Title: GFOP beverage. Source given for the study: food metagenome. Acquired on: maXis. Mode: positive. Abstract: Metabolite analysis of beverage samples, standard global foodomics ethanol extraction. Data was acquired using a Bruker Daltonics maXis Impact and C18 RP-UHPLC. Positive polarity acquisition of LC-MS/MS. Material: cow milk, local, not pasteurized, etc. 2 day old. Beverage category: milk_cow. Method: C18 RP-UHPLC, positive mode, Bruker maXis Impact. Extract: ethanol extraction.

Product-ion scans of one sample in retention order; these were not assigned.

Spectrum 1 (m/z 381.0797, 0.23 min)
381.0794=1000

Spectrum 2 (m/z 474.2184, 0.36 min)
163.0605=66
145.0488=64
133.1048=105
132.1019=1000
132.0797=148
130.0857=20
127.0381=24
91.0385=32
86.0970=444

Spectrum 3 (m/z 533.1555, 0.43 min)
381.0714=32
365.1024=34
363.0983=92
362.0967=1000
354.1020=31
353.0925=457
344.0866=121
321.0517=101
281.0699=239
279.0385=90
273.0675=35
272.0651=308
263.0576=208
261.0295=56
200.0445=234
195.0874=135
191.0388=342
127.0408=38

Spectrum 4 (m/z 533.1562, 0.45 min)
381.0685=33
365.1073=32
364.0984=44
363.0994=93
362.0963=1000
353.0921=481
344.0853=149
321.0465=131
281.0697=206
279.0355=75
272.0654=396
263.0585=173
251.0557=39
200.0440=163
195.0862=95
191.0387=277
182.0371=61
161.0285=40

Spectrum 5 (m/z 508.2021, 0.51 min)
365.1068=26
321.0501=21
279.0415=33
167.0909=111
166.0860=988
163.0579=38
149.0598=94
131.0485=44
121.0825=71
120.0810=1000
103.0548=37

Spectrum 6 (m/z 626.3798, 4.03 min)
626.3762=166
624.0359=285
623.0339=1000
541.0125=91
442.3052=178
369.2502=135
360.1906=71
341.2574=65
330.2219=89
329.2206=524
311.2095=147
261.1249=167
256.1671=190
233.1292=134
231.1540=68
230.1511=611
212.1398=108
129.1030=763

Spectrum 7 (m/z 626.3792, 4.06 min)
626.3809=46
624.0366=254
623.0343=1000
622.0320=41
559.0235=32
541.0110=92
478.9974=32
442.3048=56
369.2510=54
360.1947=30
329.2204=167
311.2108=51
261.1252=59
256.1658=54
233.1306=53
230.1499=195
212.1419=38
129.1028=258

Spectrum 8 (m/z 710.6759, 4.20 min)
639.3566=53
638.3500=128
567.3202=66
566.3284=373
538.3358=146
537.2997=56
454.2496=81
453.2478=216
425.2537=59
380.7191=68
340.1670=53
332.1959=97
316.1892=126
230.1131=94
226.1192=125
215.1398=1000
211.1459=77
171.1136=69

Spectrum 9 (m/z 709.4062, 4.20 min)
663.3864=65
638.3498=82
620.3387=95
567.3314=121
566.3312=347
539.3361=71
538.3370=128
537.3025=76
519.2958=70
454.2484=83
453.2480=331
436.2188=69
391.2361=63
316.1872=122
243.1272=60
230.1162=66
216.1450=117
215.1385=1000

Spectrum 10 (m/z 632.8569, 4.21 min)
568.3310=306
478.2623=297
439.2605=311
393.2476=581
326.1728=408
308.1631=397
280.1660=939
227.1042=629
209.0929=1000
199.1080=941
197.1289=520
181.0973=561
169.1335=915
155.0808=510
127.0887=367
116.0716=546
86.0981=311
72.0823=405

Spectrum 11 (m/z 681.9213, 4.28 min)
681.9219=565
625.8804=119
622.0289=126
581.3543=128
580.8601=358
572.8406=121
524.8130=172
524.3126=214
428.2485=299
370.2491=163
324.2288=367
242.1506=119
226.1213=385
211.1435=1000
203.1393=150
198.1232=158
183.1500=531
86.0965=183

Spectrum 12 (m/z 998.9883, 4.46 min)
998.9910=1000
990.9790=114
933.9348=105
933.4446=179
890.4213=150
764.3778=201
434.2246=160
376.1692=375
347.1928=141
329.1794=245
303.1287=114
245.1274=142
229.1029=208
226.1569=174
219.1339=131
216.0983=276
120.0804=185
104.0536=108

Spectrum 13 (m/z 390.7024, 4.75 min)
341.1691=1000
318.1671=541
271.1255=592
228.0933=490
202.1049=598
145.0485=656

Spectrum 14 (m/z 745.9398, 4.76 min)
745.9382=884
441.3049=463
439.2560=275
393.2495=316
342.2389=774
326.1710=397
324.2256=282
308.1622=322
280.1664=595
227.1032=406
211.1445=971
209.0926=569
199.1082=520
197.1284=281
183.1495=1000
181.0969=315
169.1331=331
155.0815=407

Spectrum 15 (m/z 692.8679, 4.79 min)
677.3716=147
676.3654=377
465.2476=94
461.2509=79
460.7484=102
395.2156=75
394.2132=335
351.2026=124
326.1724=240
296.1468=208
295.1449=1000
268.1523=170
267.1493=985
245.1277=127
227.1014=193
217.1333=134
121.0835=84
120.0811=666

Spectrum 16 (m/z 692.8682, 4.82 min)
677.3692=126
676.3655=330
473.2421=101
471.2221=105
395.2195=103
394.2126=222
351.2028=183
326.1718=271
296.1478=173
295.1440=885
268.1537=207
267.1497=1000
245.1291=147
227.1019=294
217.1333=203
204.1338=90
121.0844=111
120.0809=814

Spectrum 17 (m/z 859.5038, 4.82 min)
859.5023=1000
851.5026=289
850.9987=393
850.5005=384
731.4545=547
730.9514=593
616.3743=282
615.8703=294
567.3137=281
454.2296=270
441.3070=336
437.2053=354
258.1079=759
240.0979=349
231.1706=430
230.1140=590
197.1294=474
169.1342=563

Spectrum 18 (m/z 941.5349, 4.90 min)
941.5345=755
826.4534=154
825.9507=161
731.4526=122
730.3766=166
615.8712=123
441.3082=292
422.1761=146
421.1721=716
293.1328=129
292.1296=1000
275.1021=196
258.1064=120
231.1699=152
211.1453=147
181.0973=237
169.1341=181
136.0758=509

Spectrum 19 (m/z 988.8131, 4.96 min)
756.4276=434
756.0944=523
755.7685=315
654.3627=249
653.3607=1000
638.3469=279
635.3557=262
545.7999=223
540.2758=186
454.2474=203
453.2462=468
395.2644=166
340.1628=361
296.1976=354
244.1672=238
226.1200=192
197.1299=199
169.1328=150

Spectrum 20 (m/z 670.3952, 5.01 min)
647.3333=66
624.0300=60
623.0294=331
622.0298=1000
540.0008=77
421.1760=61
342.2349=39
292.1315=77
258.1079=39
227.1761=62
223.1545=49
199.1809=104
197.1283=43
181.0977=61
169.1335=45
136.0755=161
132.1020=55
86.0970=73

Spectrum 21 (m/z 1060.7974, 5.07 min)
1032.6046=68
807.7709=77
807.4368=71
674.3506=107
673.3387=59
528.2844=310
527.2832=1000
430.2305=174
410.2042=90
395.2291=73
340.1610=82
323.1717=187
296.1971=69
226.1183=95
215.1405=60
205.1172=65
187.1444=108
120.0803=89

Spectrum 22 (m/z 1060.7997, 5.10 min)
1032.6080=111
933.5399=74
801.7777=78
674.3505=91
638.3541=102
620.3442=74
528.2853=284
527.2816=1000
453.2467=116
430.2313=212
395.2316=89
340.1615=127
323.1705=178
296.1948=124
226.1195=113
205.1178=77
187.1449=148
120.0828=93

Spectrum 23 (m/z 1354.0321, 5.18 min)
1354.0289=438
1309.7339=215
1308.7285=303
1145.5686=306
1098.5981=230
1000.5255=204
999.5275=505
930.4744=201
887.4456=277
886.4449=564
773.3996=391
772.4005=1000
654.8704=212
541.2998=323
489.2680=274
428.2134=521
405.2130=330
389.1859=194

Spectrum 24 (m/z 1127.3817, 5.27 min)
1127.3838=340
794.4054=375
441.3086=287
440.2498=230
421.1722=243
374.2427=299
310.2119=385
292.1307=192
261.1601=429
245.1340=177
244.1293=1000
231.1697=260
213.1595=315
211.1434=224
197.1280=371
185.1660=338
169.1330=482
86.0984=235

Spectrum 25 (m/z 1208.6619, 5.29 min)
1208.6573=406
1132.0740=412
1131.5740=513
1131.0739=513
1053.6287=512
1052.6271=1000
921.4908=492
864.9481=553
864.4534=667
779.3983=475
734.8755=411
734.3755=536
722.8573=407
681.9205=509
681.4175=720
649.8212=446
649.3196=595
342.2391=873

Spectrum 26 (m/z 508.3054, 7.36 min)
368.2875=246
367.2855=1000
367.2130=40
308.2905=70
279.0397=59
184.0712=104
121.1033=55
111.1193=48
104.1060=42

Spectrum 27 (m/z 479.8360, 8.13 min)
463.2567=57
377.2144=122
375.2083=75
365.1037=141
337.2059=84
333.1926=129
289.1597=73
283.1759=509
257.2458=63
239.1461=54
213.2260=77
195.1180=84
177.1116=337
134.0898=83
133.0869=1000
127.1494=84
89.0607=561
87.0414=54

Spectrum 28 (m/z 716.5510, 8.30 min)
716.5530=638
520.2648=447
519.2610=601
365.1078=553
301.2717=452
221.1364=410
213.2215=606
184.0751=974
177.1120=920
169.1964=553
133.0837=1000

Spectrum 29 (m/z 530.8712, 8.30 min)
421.2202=429
419.2226=652
377.2190=554
375.2038=614
363.1709=772
333.1878=1000
307.1115=416
289.1629=700
177.1158=369
133.0871=391
89.0612=369

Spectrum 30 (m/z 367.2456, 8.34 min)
367.2435=106
365.1044=1000
347.0919=43
305.0773=52

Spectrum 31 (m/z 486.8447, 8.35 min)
457.2902=128
419.2237=119
385.2663=156
378.2157=150
377.2150=537
375.1992=147
334.1929=181
333.1865=1000
289.1616=383
221.1367=159
177.1123=241
133.0852=199
117.0924=122
89.0609=275

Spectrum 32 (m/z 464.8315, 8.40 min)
419.2336=314
377.2182=727
333.1876=1000
289.1617=727
279.0427=314

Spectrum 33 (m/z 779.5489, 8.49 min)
779.5488=1000
365.1076=21
307.2646=7

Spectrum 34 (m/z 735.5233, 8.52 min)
735.5230=932
381.2903=29
380.2858=224
379.2826=1000
376.7745=38
376.2732=69
244.1502=24

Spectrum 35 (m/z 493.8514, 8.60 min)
491.3315=323
421.2431=357
399.2762=316
385.2528=470
377.2162=677
375.2115=334
339.2212=387
333.1891=1000
289.1621=519
177.1150=485
140.0681=421
133.0888=666
117.0908=368
89.0597=579

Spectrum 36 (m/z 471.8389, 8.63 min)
419.2288=590
377.2169=966
333.1871=1000
289.1641=678
89.0616=431

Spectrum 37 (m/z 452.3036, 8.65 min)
452.3045=1000
449.7973=78
449.2995=77
377.2203=74
375.2016=38
333.1889=75
289.1677=65
175.1322=40

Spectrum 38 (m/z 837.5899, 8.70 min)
837.5911=1000
657.5831=5
575.4978=7
365.1070=14
133.0867=5

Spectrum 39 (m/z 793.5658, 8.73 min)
793.5649=1000
365.1015=5
184.0723=8

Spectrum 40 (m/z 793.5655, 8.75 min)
793.5649=1000
365.1039=8
184.0744=12

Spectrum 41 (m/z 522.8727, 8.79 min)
465.3031=440
419.2289=416
377.2156=1000
333.1887=847
133.0833=392

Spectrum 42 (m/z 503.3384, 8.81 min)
503.3384=1000
501.3672=18
500.3335=24
421.2351=25
378.2144=21
377.2132=62
365.1043=52
334.1948=21
333.1880=128
290.1660=15
289.1612=41
177.1141=17
117.0940=21
89.0604=35

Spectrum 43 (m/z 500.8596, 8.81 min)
421.2466=154
377.2121=299
365.1046=784
333.1887=1000
331.1753=154
290.1699=325
289.1626=485
203.0511=170
133.0876=277
117.0905=214
89.0616=363

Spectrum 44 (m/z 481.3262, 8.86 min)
481.3240=1000
478.8217=33
478.3100=33
421.2406=33
419.2239=44
385.2534=28
377.2128=94
375.1969=44
365.1073=172
334.1879=31
333.1871=100
289.1642=32
177.1123=32
133.0845=31

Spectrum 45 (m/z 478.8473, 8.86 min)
377.2201=464
365.1046=1000
333.1907=722
289.1650=253

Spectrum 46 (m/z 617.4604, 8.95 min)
617.4605=1000
558.0173=45
540.0077=115
477.9895=50
475.9934=30
457.9830=9
455.9880=24
415.9723=19
413.9786=20
395.9714=6
393.9693=24
391.9754=5
351.9627=12
331.9525=13
291.9404=5
289.9405=5
287.9483=5
184.0746=17

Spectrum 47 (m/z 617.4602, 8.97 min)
617.4601=1000
558.0157=92
540.0065=260
478.9832=12
477.9901=95
475.9886=56
457.9815=20
455.9885=56
415.9701=37
413.9743=26
395.9625=11
393.9717=48
353.9558=11
351.9584=14
331.9561=19
291.9366=15
289.9449=18
184.0740=30

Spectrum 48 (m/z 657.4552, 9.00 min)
657.4536=1000
365.1047=28
329.3046=12
312.2981=7
311.2845=23
310.2835=26
309.2801=30
285.2811=23
241.2543=9
221.1367=6
197.2262=17
184.0726=12
177.1139=11
133.0834=25
127.1494=6
117.0920=11
89.0610=16
85.1021=12

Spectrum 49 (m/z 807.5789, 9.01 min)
807.5801=1000
381.2997=14
365.1079=7
184.0716=11

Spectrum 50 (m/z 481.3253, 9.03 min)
481.3238=1000
479.3336=97
377.2161=84
365.1005=133
333.1895=68
289.1624=39

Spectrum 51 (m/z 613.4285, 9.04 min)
613.4260=1000
365.1093=62
329.3057=40
285.2751=34
197.2263=56
177.1127=62
141.1629=42
133.0853=75
99.1179=26
89.0604=43

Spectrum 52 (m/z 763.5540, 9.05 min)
763.5545=1000
396.2786=8
395.2777=51
365.1046=32
184.0736=19

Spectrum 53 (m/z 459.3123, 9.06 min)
459.3127=1000
333.1877=86
305.0852=68

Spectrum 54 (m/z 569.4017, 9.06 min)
569.4033=1000
377.2241=67
365.1160=87
285.2776=62
135.1034=73
133.0856=86
89.0634=83

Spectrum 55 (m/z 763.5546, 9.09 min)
763.5553=1000
664.6216=20
421.2923=21
366.1122=51
365.1069=294
184.0732=185

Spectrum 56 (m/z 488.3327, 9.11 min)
488.3304=1000
486.3873=95
485.3754=160
184.9527=54

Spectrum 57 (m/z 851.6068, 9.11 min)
851.6071=1000
365.1059=29
89.0622=7

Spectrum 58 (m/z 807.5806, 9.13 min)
807.5811=1000
466.4669=7
365.1055=7

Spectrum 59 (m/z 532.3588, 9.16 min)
532.3595=605
530.4111=471
529.4083=1000
529.3176=21
377.2132=46
365.1071=50
333.1887=25

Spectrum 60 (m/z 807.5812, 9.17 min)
807.5804=1000
424.3483=67
423.3442=205
421.2929=41
410.2956=24
409.2943=102
366.1053=19
365.1066=208
184.0729=29

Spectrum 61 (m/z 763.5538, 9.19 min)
763.5546=1000
423.0677=7
366.1092=9
365.1069=64
184.0741=32

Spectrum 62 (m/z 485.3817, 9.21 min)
485.3816=1000
377.2110=7
366.1078=7
365.0984=6
333.1901=8
133.0876=10

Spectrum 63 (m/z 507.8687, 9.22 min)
421.2390=126
419.2271=146
377.2176=189
375.1548=123
366.1056=240
365.1047=1000
365.0601=138
333.1890=384
289.1619=203
133.0854=176

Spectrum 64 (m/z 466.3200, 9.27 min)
466.3202=1000
377.2082=64
333.1857=62

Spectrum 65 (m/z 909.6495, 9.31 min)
909.6481=1000
366.1096=16
365.1077=78

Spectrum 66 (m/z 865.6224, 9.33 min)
865.6216=1000
861.6602=7
365.1046=16
207.9989=16
133.0862=8
89.0581=6

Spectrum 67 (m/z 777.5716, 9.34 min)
777.5705=1000
633.5764=15
365.1054=36
184.0730=55

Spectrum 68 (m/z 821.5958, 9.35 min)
821.5956=1000
365.1041=17

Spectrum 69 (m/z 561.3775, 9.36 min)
561.3795=1000
377.2171=37
365.1084=182
333.1923=33
299.3092=31
289.1628=40

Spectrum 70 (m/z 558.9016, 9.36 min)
377.2100=396
365.1070=1000
197.2216=295

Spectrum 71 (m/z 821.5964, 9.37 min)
821.5954=1000
365.1067=17
184.0755=8

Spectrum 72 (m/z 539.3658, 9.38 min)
539.3652=1000
536.6259=22
377.2134=34
365.1077=53
333.1909=37
195.0875=111

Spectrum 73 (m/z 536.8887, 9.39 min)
419.2272=309
377.2118=523
366.1064=451
365.1028=694
333.1906=303
282.2755=293
196.0919=246
195.0900=1000
133.0863=344

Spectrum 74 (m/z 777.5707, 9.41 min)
777.5707=1000
365.0968=7
184.0756=9
